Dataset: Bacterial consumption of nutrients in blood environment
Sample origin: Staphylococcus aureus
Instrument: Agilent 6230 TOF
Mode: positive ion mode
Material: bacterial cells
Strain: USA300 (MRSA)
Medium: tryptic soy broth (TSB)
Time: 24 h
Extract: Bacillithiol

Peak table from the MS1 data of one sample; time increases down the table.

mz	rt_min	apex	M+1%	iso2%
271.138	0.12	6.6e3	-	-
458.382	0.13	7.8e3	-	-
167.101	0.22	6.5e3	-	-
319.248	0.22	6.3e3	-	-
451.286	0.28	7.5e3	-	-
295.220	0.28	6.6e3	-	-
408.342	0.28	5.8e3	-	-
136.128	0.33	8.0e3	-	-
351.165	0.33	6.6e3	-	-
520.350	0.38	1.0e4	-	-
313.239	0.40	6.7e3	-	-
313.235	0.42	6.4e3	-	-
323.192	0.42	6.4e3	-	-
361.231	0.42	6.4e3	-	-
166.105	0.42	6.2e3	-	-
458.371	0.43	7.0e3	-	-
167.100	0.43	6.7e3	-	-
432.290	0.43	6.2e3	-	-
319.243	0.43	6.2e3	-	-
217.194	0.50	9.2e3	-	-
316.184	0.50	5.7e3	-	-
181.113	0.52	1.1e4	-	-
466.353	0.52	8.5e3	-	-
521.417	0.53	8.8e3	-	-
426.211	0.55	6.3e3	-	-
327.210	0.55	5.8e3	-	-
497.233	0.57	8.1e3	-	-
284.184	0.58	8.2e3	-	-
355.234	0.58	7.5e3	-	-
403.222	0.60	7.7e3	-	-
325.231	0.60	7.3e3	-	-
425.199	0.62	6.0e3	-	-
319.248	0.63	5.9e3	-	-
200.194	0.65	8.3e3	-	-
400.249	0.67	6.0e3	-	-
297.289	0.68	9.7e3	-	-
341.251	0.70	9.7e3	-	-
381.226	0.70	8.9e3	-	-
355.234	0.70	7.0e3	-	-
295.224	0.70	6.2e3	-	-
271.141	0.72	6.7e3	-	-
408.348	0.72	6.2e3	-	-
167.101	0.75	6.4e3	-	-
263.191	0.75	5.9e3	-	-
381.221	0.77	9.6e3	-	-
176.135	0.77	9.6e3	-	-
426.205	0.77	7.2e3	-	-
449.252	0.77	5.8e3	-	-
284.178	0.78	9.6e3	-	-
426.213	0.78	6.1e3	-	-
218.210	0.78	5.9e3	-	-
466.359	0.80	7.3e3	-	-
469.200	0.80	6.9e3	-	-
397.222	0.80	6.4e3	-	-
307.171	0.80	5.9e3	-	-
271.137	0.80	5.9e3	-	-
491.288	0.82	6.2e3	-	-
604.453	0.85	4.7e4	43	-
668.394	0.85	1.6e4	-	-
812.633	0.85	1.5e4	53	-
497.275	0.85	1.5e4	38	-
632.448	0.85	1.4e4	54	39
555.328	0.85	1.3e4	-	-
517.351	0.85	1.2e4	-	-
823.423	0.85	1.0e4	56	-
297.287	0.85	7.5e3	-	-
577.405	0.85	6.2e3	-	-
590.420	0.85	5.8e3	-	-
596.367	0.85	5.8e3	-	-
949.586	0.87	5.2e4	65	22
476.315	0.87	4.2e4	22	-
607.348	0.87	2.1e4	40	-
516.325	0.87	2.0e4	-	-
598.382	0.87	2.0e4	48	-
576.417	0.87	1.6e4	-	-
538.320	0.87	1.5e4	-	-
756.570	0.87	1.3e4	-	-
519.349	0.87	1.2e4	-	-
644.455	0.87	1.2e4	-	-
520.348	0.87	1.1e4	-	-
595.354	0.87	9.6e3	-	-
589.418	0.87	8.8e3	-	-
971.566	0.87	6.9e3	-	-
616.455	0.88	3.0e4	42	-
560.396	0.88	2.2e4	56	-
973.585	0.88	2.0e4	66	-
824.632	0.88	1.6e4	54	-
509.285	0.88	1.6e4	-	-
610.380	0.88	1.5e4	-	-
768.570	0.88	1.4e4	58	-
588.418	0.88	1.4e4	-	-
835.425	0.88	9.0e3	-	-
575.394	0.88	7.7e3	-	-
539.316	0.88	7.7e3	-	-
528.329	0.88	7.5e3	-	-
537.387	0.90	1.6e4	-	-
519.267	0.90	1.1e4	-	-
681.468	0.90	8.2e3	-	-
451.312	0.90	7.8e3	-	-
293.188	0.90	6.0e3	-	-
497.222	0.92	8.2e3	-	-
363.309	0.92	7.6e3	-	-
167.096	0.92	7.1e3	-	-
135.106	0.93	2.1e4	-	-
754.384	0.97	5.2e4	55	-
696.486	0.97	4.2e4	50	-
696.351	0.97	3.9e4	-	-
670.471	0.97	3.2e4	55	-
697.362	0.97	2.9e4	-	-
702.217	0.97	2.8e4	67	-
679.456	0.97	2.5e4	-	-
628.200	0.97	2.3e4	-	-
793.509	0.97	1.7e4	-	-
371.109	0.98	4.4e4	-	-
701.442	0.98	2.5e4	-	-
1189.770	0.98	2.5e4	-	-
675.427	0.98	2.2e4	-	-
671.383	0.98	2.0e4	-	-
700.321	0.98	1.8e4	-	-
776.234	0.98	1.6e4	-	-
553.265	1.00	5.3e4	-	-
549.362	1.00	5.0e4	38	-
519.145	1.00	3.4e4	-	-
391.293	1.00	3.3e4	-	-
463.138	1.00	2.6e4	-	-
445.127	1.00	2.2e4	-	-
863.445	1.00	2.1e4	-	-
690.326	1.00	2.1e4	-	-
703.462	1.00	1.6e4	-	-
1056.783	1.02	5.4e4	75	-
279.310	1.02	4.2e4	-	-
506.347	1.02	4.1e4	-	-
1098.696	1.02	2.9e4	-	-
698.500	1.02	2.8e4	-	-
441.329	1.02	2.3e4	-	-
450.357	1.02	2.1e4	-	-
557.300	1.02	2.0e4	-	-
329.307	1.02	1.8e4	-	-
858.485	1.02	1.7e4	-	-
344.300	1.02	1.6e4	-	-
781.508	1.03	5.2e4	-	-
363.219	1.03	4.0e4	-	-
745.489	1.03	3.8e4	-	-
687.447	1.03	2.7e4	-	-
586.444	1.03	2.2e4	-	-
368.395	1.03	2.0e4	-	-
694.495	1.03	1.9e4	-	-
1011.584	1.03	1.5e4	-	-
746.505	1.03	1.3e4	-	-
439.312	1.05	5.4e4	-	-
763.521	1.05	5.3e4	-	-
81.069	1.05	5.0e4	-	-
328.296	1.05	4.7e4	-	-
259.200	1.05	2.9e4	-	-
856.567	1.05	2.7e4	-	-
820.461	1.05	2.0e4	65	-
695.491	1.05	1.5e4	-	-
735.509	1.05	1.4e4	-	-
1137.742	1.05	1.2e4	-	-
310.317	1.07	5.3e4	-	-
751.518	1.07	3.0e4	60	-
417.326	1.07	2.8e4	-	-
249.193	1.07	2.7e4	-	-
972.752	1.07	2.4e4	-	-
149.025	1.07	1.7e4	-	-
974.759	1.07	1.5e4	-	-
273.235	1.07	1.4e4	-	-
284.300	1.08	5.3e4	-	-
264.098	1.08	4.4e4	-	-
253.183	1.08	3.5e4	-	-
354.344	1.08	3.5e4	-	-
333.307	1.08	3.4e4	-	-
205.198	1.08	3.2e4	-	-
520.416	1.08	3.1e4	-	-
918.707	1.08	2.8e4	-	-
239.166	1.08	2.6e4	-	-
277.192	1.08	2.5e4	-	-
352.333	1.08	2.3e4	-	-
679.437	1.08	2.2e4	-	-
269.252	1.08	2.0e4	-	-
848.654	1.08	1.7e4	-	-
661.157	1.08	1.5e4	-	-
325.326	1.08	1.5e4	-	-
786.534	1.10	3.6e4	59	-
314.310	1.10	3.4e4	-	-
342.343	1.10	3.1e4	-	-
280.269	1.10	2.8e4	-	-
269.213	1.10	2.2e4	-	-
341.355	1.10	2.1e4	-	-
689.512	1.10	1.7e4	-	-
857.571	1.10	1.6e4	-	-
243.234	1.10	1.6e4	-	-
299.268	1.10	1.3e4	-	-
631.473	1.10	1.1e4	-	-
495.242	1.12	5.0e4	33	-
458.262	1.12	5.0e4	-	-
989.696	1.12	4.7e4	-	-
322.301	1.12	4.2e4	-	-
413.329	1.12	4.2e4	-	-
474.271	1.12	3.5e4	-	-
